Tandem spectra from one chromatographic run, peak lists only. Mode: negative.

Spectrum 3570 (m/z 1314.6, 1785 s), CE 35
Big peaks (over 33%): [1268.4]

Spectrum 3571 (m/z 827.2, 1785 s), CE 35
Big peaks (over 33%): [809.1; 741.1; 810.1]
Mid-size peaks (8 to 33%): [723.1; 742.1; 797.1]
Small peaks (up to 8%): [724.2]

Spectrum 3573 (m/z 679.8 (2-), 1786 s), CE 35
Big peaks (over 33%): [656.7]
Mid-size peaks (8 to 33%): [1268.3; 1269.4]
Small peaks (up to 8%): [657.9; 610.0]

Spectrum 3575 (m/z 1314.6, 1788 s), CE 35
Big peaks (over 33%): [1268.3]

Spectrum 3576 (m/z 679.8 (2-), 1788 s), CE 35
Big peaks (over 33%): [656.7]
Mid-size peaks (8 to 33%): [1268.3; 1269.3]
Small peaks (up to 8%): [1314.0; 658.0]

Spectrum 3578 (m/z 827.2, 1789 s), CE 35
Big peaks (over 33%): [809.1; 741.0; 810.1]
Mid-size peaks (8 to 33%): [742.0; 723.2; 797.1]
Small peaks (up to 8%): [798.2; 724.1]

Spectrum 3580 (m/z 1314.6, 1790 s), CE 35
Big peaks (over 33%): [1268.3]

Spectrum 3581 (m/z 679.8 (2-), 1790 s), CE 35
Big peaks (over 33%): [656.7; 1268.3]
Mid-size peaks (8 to 33%): [1269.4]

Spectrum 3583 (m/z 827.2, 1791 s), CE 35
Big peaks (over 33%): [809.1; 741.0; 810.2]
Mid-size peaks (8 to 33%): [742.1; 723.1; 724.1; 797.2; 780.6]
Small peaks (up to 8%): [798.1; 779.3; 770.0]

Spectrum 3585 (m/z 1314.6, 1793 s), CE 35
Big peaks (over 33%): [1268.3]

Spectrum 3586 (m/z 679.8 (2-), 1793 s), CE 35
Big peaks (over 33%): [656.7; 1268.3]
Mid-size peaks (8 to 33%): [1269.5]
Small peaks (up to 8%): [610.3; 1136.5; 1314.4]

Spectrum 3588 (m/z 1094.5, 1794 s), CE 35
Big peaks (over 33%): [1048.3]
Mid-size peaks (8 to 33%): [1046.3; 1047.3]

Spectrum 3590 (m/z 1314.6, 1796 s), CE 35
Big peaks (over 33%): [1268.4]

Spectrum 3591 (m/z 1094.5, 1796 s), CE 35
Big peaks (over 33%): [1048.3]
Mid-size peaks (8 to 33%): [1047.5; 1046.3]

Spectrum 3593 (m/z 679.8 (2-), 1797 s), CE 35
Big peaks (over 33%): [656.6]
Mid-size peaks (8 to 33%): [1268.3; 1269.4; 634.4; 610.0]
Small peaks (up to 8%): [613.7; 657.5; 549.4; 653.3; 622.8; 665.6]

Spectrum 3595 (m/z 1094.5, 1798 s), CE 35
Big peaks (over 33%): [1048.3]
Mid-size peaks (8 to 33%): [1046.3; 1047.3]

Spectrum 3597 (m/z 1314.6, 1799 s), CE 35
Big peaks (over 33%): [1268.2]

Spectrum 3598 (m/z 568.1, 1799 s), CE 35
Big peaks (over 33%): [521.0; 347.8]
Mid-size peaks (8 to 33%): [522.2; 523.1; 304.2; 207.0]
Small peaks (up to 8%): [524.2; 500.7; 349.0]

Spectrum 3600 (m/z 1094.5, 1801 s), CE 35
Big peaks (over 33%): [1048.2]
Small peaks (up to 8%): [1046.3]

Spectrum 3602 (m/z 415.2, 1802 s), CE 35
Big peaks (over 33%): [207.1; 304.1; 347.9]
Mid-size peaks (8 to 33%): [179.0; 274.9]
Small peaks (up to 8%): [224.9; 369.0]

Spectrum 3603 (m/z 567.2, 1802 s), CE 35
Big peaks (over 33%): [521.0; 347.8]
Mid-size peaks (8 to 33%): [303.9]
Small peaks (up to 8%): [207.1; 522.1; 498.8]

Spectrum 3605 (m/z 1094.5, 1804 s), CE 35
Big peaks (over 33%): [1048.3]
Mid-size peaks (8 to 33%): [1047.7]
Small peaks (up to 8%): [1046.3]

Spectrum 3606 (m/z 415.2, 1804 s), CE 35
Big peaks (over 33%): [304.0; 207.0; 348.0]
Mid-size peaks (8 to 33%): [179.1; 274.9; 225.0]
Small peaks (up to 8%): [368.9; 370.0; 367.9]

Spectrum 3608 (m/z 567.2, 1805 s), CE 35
Big peaks (over 33%): [521.0; 348.0]
Small peaks (up to 8%): [207.0; 522.0; 304.0]

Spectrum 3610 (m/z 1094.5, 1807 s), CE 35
Big peaks (over 33%): [1048.4]
Mid-size peaks (8 to 33%): [1047.6]

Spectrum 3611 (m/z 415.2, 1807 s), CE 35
Big peaks (over 33%): [304.1; 207.1; 347.9; 178.9]
Mid-size peaks (8 to 33%): [225.0; 274.9]
Small peaks (up to 8%): [347.3; 369.9; 368.9; 160.9]

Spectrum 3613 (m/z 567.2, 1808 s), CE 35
Big peaks (over 33%): [521.1]
Mid-size peaks (8 to 33%): [347.9; 523.2]
Small peaks (up to 8%): [304.0; 522.1]

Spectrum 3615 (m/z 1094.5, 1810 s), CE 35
Big peaks (over 33%): [1048.3]

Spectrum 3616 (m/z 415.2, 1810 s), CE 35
Big peaks (over 33%): [304.1; 207.0; 347.9; 179.0]
Mid-size peaks (8 to 33%): [275.0; 224.9]
Small peaks (up to 8%): [370.0; 369.0; 161.1; 143.0; 368.0]

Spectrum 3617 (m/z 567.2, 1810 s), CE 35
Big peaks (over 33%): [521.0]
Mid-size peaks (8 to 33%): [347.9]
Small peaks (up to 8%): [304.1; 207.0]

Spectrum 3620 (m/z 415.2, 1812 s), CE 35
Big peaks (over 33%): [207.0; 304.0; 347.7; 178.9]
Mid-size peaks (8 to 33%): [224.9; 274.9]
Small peaks (up to 8%): [369.9; 143.0; 368.0; 161.0]

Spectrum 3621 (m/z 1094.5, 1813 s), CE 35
Big peaks (over 33%): [1048.3]

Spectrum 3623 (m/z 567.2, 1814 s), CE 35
Big peaks (over 33%): [521.0; 347.8]
Mid-size peaks (8 to 33%): [207.1; 523.2; 304.1]
Small peaks (up to 8%): [521.9; 519.8]

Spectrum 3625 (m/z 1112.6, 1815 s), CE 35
Big peaks (over 33%): [1066.3]
Small peaks (up to 8%): [1048.3]

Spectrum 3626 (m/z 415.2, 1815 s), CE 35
Big peaks (over 33%): [207.0; 304.0; 347.9; 179.0]
Mid-size peaks (8 to 33%): [224.9; 275.0]
Small peaks (up to 8%): [160.9]

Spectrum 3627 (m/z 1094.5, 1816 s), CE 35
Big peaks (over 33%): [1048.3]

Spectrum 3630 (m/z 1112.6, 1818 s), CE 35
Big peaks (over 33%): [1066.3]
Small peaks (up to 8%): [1048.2]

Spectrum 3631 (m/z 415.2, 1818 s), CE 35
Big peaks (over 33%): [206.9; 304.1; 347.8; 179.0]
Mid-size peaks (8 to 33%): [224.9; 274.8]
Small peaks (up to 8%): [369.1; 161.0]

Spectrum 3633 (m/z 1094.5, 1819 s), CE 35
Big peaks (over 33%): [1048.2]

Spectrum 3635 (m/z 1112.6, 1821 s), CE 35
Big peaks (over 33%): [1066.3]
Small peaks (up to 8%): [1048.2]

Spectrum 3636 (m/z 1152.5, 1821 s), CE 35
Big peaks (over 33%): [1106.3]

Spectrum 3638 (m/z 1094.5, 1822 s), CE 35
Big peaks (over 33%): [1048.3]

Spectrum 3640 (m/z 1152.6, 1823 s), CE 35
Big peaks (over 33%): [1106.3]

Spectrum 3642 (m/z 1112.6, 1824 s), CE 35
Big peaks (over 33%): [1066.3]
Small peaks (up to 8%): [1048.3]

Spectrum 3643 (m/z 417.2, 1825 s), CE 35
Big peaks (over 33%): [207.0; 304.0; 348.8; 347.8]
Mid-size peaks (8 to 33%): [372.9; 305.0; 349.9; 208.1; 274.9; 306.1]
Small peaks (up to 8%): [370.1; 209.1]

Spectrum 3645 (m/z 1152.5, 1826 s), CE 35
Big peaks (over 33%): [1106.2]

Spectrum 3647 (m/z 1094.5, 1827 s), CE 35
Big peaks (over 33%): [1048.3]

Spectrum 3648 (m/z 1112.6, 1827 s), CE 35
Big peaks (over 33%): [1066.3]
Mid-size peaks (8 to 33%): [1065.7]
Small peaks (up to 8%): [1048.3; 1064.3]

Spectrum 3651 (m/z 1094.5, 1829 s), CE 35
Big peaks (over 33%): [1048.3]

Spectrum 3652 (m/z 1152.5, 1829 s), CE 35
Big peaks (over 33%): [1106.2]

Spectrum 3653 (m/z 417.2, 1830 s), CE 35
Big peaks (over 33%): [304.0; 207.1; 348.8; 347.8]
Mid-size peaks (8 to 33%): [275.0; 305.1; 349.9; 208.0]
Small peaks (up to 8%): [373.1; 306.0; 371.0; 209.1]

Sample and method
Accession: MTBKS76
